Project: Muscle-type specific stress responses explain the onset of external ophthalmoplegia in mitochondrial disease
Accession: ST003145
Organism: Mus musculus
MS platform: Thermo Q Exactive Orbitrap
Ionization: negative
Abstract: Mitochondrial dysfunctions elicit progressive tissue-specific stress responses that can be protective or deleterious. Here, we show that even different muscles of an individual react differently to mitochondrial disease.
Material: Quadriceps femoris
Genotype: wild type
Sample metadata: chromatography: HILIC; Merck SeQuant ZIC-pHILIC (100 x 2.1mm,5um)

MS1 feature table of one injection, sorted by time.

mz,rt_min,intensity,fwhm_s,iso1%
126.905,6.31,1.2e6,12,-
294.904,6.31,2.5e5,14,-
115.040,6.33,3.4e5,6,-
61.006,6.35,8.0e6,7,-
60.988,6.35,1.7e6,8,-
60.998,6.35,1.7e6,5,-
214.070,6.35,2.3e5,7,-
237.124,6.37,6.4e5,12,-
185.093,6.37,2.2e5,13,-
91.668,6.37,1.6e5,17,-
61.005,6.39,8.2e6,3,-
150.017,6.39,2.1e6,9,-
147.066,6.39,9.6e5,14,-
157.123,6.39,8.3e5,16,-
227.202,6.39,6.7e5,13,-
101.061,6.39,3.3e5,134,-
103.018,6.39,3.0e5,7,-
135.971,6.41,4.3e5,22,-
59.997,6.41,2.9e5,15,-
190.010,6.43,6.7e5,13,-
286.091,6.43,4.2e5,19,-
117.020,6.43,2.3e5,9,-
103.040,6.45,3.3e6,6,-
357.089,6.45,3.1e6,17,14
348.092,6.45,1.3e6,22,-
217.083,6.45,4.8e5,15,-
189.088,6.45,3.7e5,21,-
178.041,6.47,1.8e6,20,-
80.965,6.47,3.7e5,42,-
60.007,6.49,4.0e5,21,-
142.996,6.49,3.7e5,21,-
379.071,6.49,3.7e5,14,-
143.108,6.51,3.6e5,15,-
85.030,6.53,5.0e5,20,-
73.030,6.53,2.3e5,12,-
101.025,6.55,3.7e5,29,-
59.014,6.57,4.0e6,10,-
160.098,6.57,1.3e6,19,-
264.109,6.57,1.1e6,15,-
202.109,6.57,1.0e6,22,-
158.119,6.57,8.3e5,17,-
204.088,6.57,6.0e5,17,-
115.040,6.57,2.4e5,16,-
129.056,6.58,5.8e5,49,-
195.045,6.58,5.7e5,15,-
182.049,6.58,4.4e5,10,-
308.073,6.60,3.6e5,23,-
163.061,6.62,1.5e6,29,-
100.053,6.62,4.6e5,16,-
213.078,6.66,2.5e5,22,-
201.113,6.68,5.4e5,15,-
100.986,6.72,5.4e6,9,-
59.014,6.74,2.9e6,14,-
140.978,6.74,2.8e5,15,-
130.087,6.76,6.8e6,6,-
126.020,6.76,3.9e5,9,-
244.906,6.76,2.0e5,15,-
143.046,6.80,1.3e6,13,-
297.157,6.80,8.8e5,16,-
100.041,6.80,3.9e5,15,-
143.108,6.80,2.6e5,16,-
166.054,6.82,1.1e6,70,-
182.931,6.82,6.6e5,27,-
135.971,6.82,2.0e5,12,-
146.046,6.87,7.9e6,7,6
89.024,6.87,1.1e6,8,-
89.028,6.89,4.6e5,15,-
60.022,6.89,2.9e5,16,-
146.046,6.93,7.0e6,9,7
178.072,6.93,1.3e6,14,-
116.072,6.93,9.5e5,15,-
119.035,6.95,1.0e6,12,-
61.005,6.99,8.5e6,5,-
135.031,7.01,8.6e6,6,-
124.992,7.05,3.6e6,12,-
56.996,7.05,1.5e6,13,-
60.021,7.05,4.4e5,78,-
351.056,7.07,1.9e6,19,-
209.024,7.09,4.0e5,10,-
189.041,7.11,6.2e5,13,-
438.107,7.11,2.5e5,8,-
306.033,7.11,2.1e5,8,-
535.154,7.13,4.1e6,10,21
573.111,7.13,6.6e5,9,-
157.013,7.13,4.5e5,19,-
59.996,7.13,4.4e5,70,-
289.056,7.15,2.4e6,20,16
191.020,7.15,1.9e6,53,-
129.019,7.15,1.4e6,49,-
557.138,7.15,1.2e6,15,-
329.048,7.15,7.7e5,19,-
307.066,7.15,4.8e5,19,-
367.030,7.15,4.6e5,15,-
163.061,7.17,1.4e6,17,-
268.070,7.17,6.3e5,15,-
162.077,7.17,4.9e5,24,-
345.022,7.17,4.7e5,24,-
188.036,7.18,2.7e5,12,-
404.986,7.20,2.7e5,9,-
305.030,7.22,1.7e6,17,-
102.057,7.22,2.3e5,16,-
185.022,7.22,2.1e5,9,-
96.970,7.26,3.4e5,80,-
75.009,7.30,1.6e6,13,-
188.939,7.34,3.8e5,16,-
129.019,7.36,8.6e5,19,-
56.996,7.38,1.4e6,12,-
204.913,7.38,8.4e5,34,-
62.013,7.38,4.1e5,91,-
89.047,7.38,3.6e5,102,-
60.021,7.42,4.3e5,16,-
60.980,7.44,8.7e6,6,-
61.007,7.46,2.9e6,9,-
59.014,7.46,2.5e6,12,-
60.987,7.46,1.3e6,13,-
116.960,7.48,2.4e6,19,-
89.003,7.48,3.9e5,8,-
203.083,7.50,7.1e6,14,11
137.036,7.50,1.4e6,12,-
56.996,7.50,1.2e6,6,-
225.065,7.50,8.9e5,13,-
136.040,7.50,5.9e5,11,-
155.046,7.50,4.3e5,13,-
60.022,7.50,3.2e5,8,-
226.083,7.50,2.9e5,12,-
89.048,7.50,2.4e5,9,-
241.039,7.52,1.1e6,14,-
143.108,7.52,2.9e5,31,-
236.993,7.53,4.1e5,7,-
281.031,7.53,2.2e5,8,-
199.038,7.55,6.8e6,12,10
180.034,7.55,3.0e5,8,-
60.980,7.57,8.4e6,5,-
213.079,7.57,2.2e5,8,-
140.979,7.59,2.1e5,11,-
222.098,7.61,1.4e6,16,-
139.976,7.65,4.0e6,22,-
182.931,7.65,1.2e6,59,-
138.942,7.65,1.0e6,46,-
200.942,7.65,4.8e5,34,-
116.960,7.69,4.5e6,12,-
163.061,7.71,4.1e6,12,10
59.014,7.71,2.9e6,21,-
223.102,7.71,2.2e5,8,-
89.002,7.73,3.1e5,39,-
89.023,7.75,8.1e5,12,-
171.066,7.75,4.9e5,11,-
128.035,7.77,3.1e5,16,-
175.072,7.81,6.3e5,15,-
102.056,7.81,3.3e5,26,-
103.041,7.81,3.3e5,29,-
276.854,7.81,2.2e5,12,-
110.036,7.83,2.5e5,11,-
115.004,7.85,2.6e6,21,-
250.982,7.85,7.0e5,12,-
288.938,7.85,2.3e5,9,-
242.078,7.87,2.4e6,13,-
188.982,7.87,1.4e6,12,-
152.996,7.87,9.7e5,9,-
173.008,7.87,4.9e5,12,-
60.007,7.87,3.4e5,9,-
228.975,7.89,3.3e5,11,-
244.948,7.89,3.1e5,13,-
61.005,7.91,4.5e6,6,-
84.009,7.91,1.3e6,78,-
282.888,7.91,3.0e5,9,-
152.023,7.91,2.3e5,11,-
71.014,7.93,8.5e5,21,-
220.887,7.96,1.5e6,55,-
227.202,7.96,4.2e5,25,-
101.025,7.96,3.3e5,9,-
93.046,7.96,2.2e5,9,-
80.965,7.98,4.3e5,64,-
139.976,8.02,6.0e6,8,-
243.062,8.02,7.5e5,12,-
187.098,8.04,9.3e5,13,-
139.976,8.10,7.7e6,7,-
60.990,8.10,2.7e6,6,-
115.040,8.12,2.3e5,13,-
105.020,8.14,1.7e6,12,-
182.049,8.14,5.3e5,12,-
59.985,8.16,5.2e5,176,-
179.056,8.16,3.1e5,11,-
91.669,8.16,2.0e5,15,-
320.844,8.18,6.2e5,35,-
116.957,8.18,3.2e5,8,-
95.986,8.20,6.0e6,8,4
233.078,8.20,8.8e5,11,-
143.046,8.20,6.1e5,11,-
139.978,8.20,3.7e5,11,-
420.799,8.24,3.8e5,8,-
143.108,8.24,3.0e5,16,-
59.014,8.26,2.9e6,13,-
376.119,8.26,5.2e5,9,-
91.040,8.30,7.5e5,47,-
59.996,8.30,4.6e5,12,-
238.865,8.30,3.3e5,45,-
198.910,8.36,3.7e5,20,-
222.885,8.36,3.1e5,49,-
85.030,8.37,3.4e5,46,-
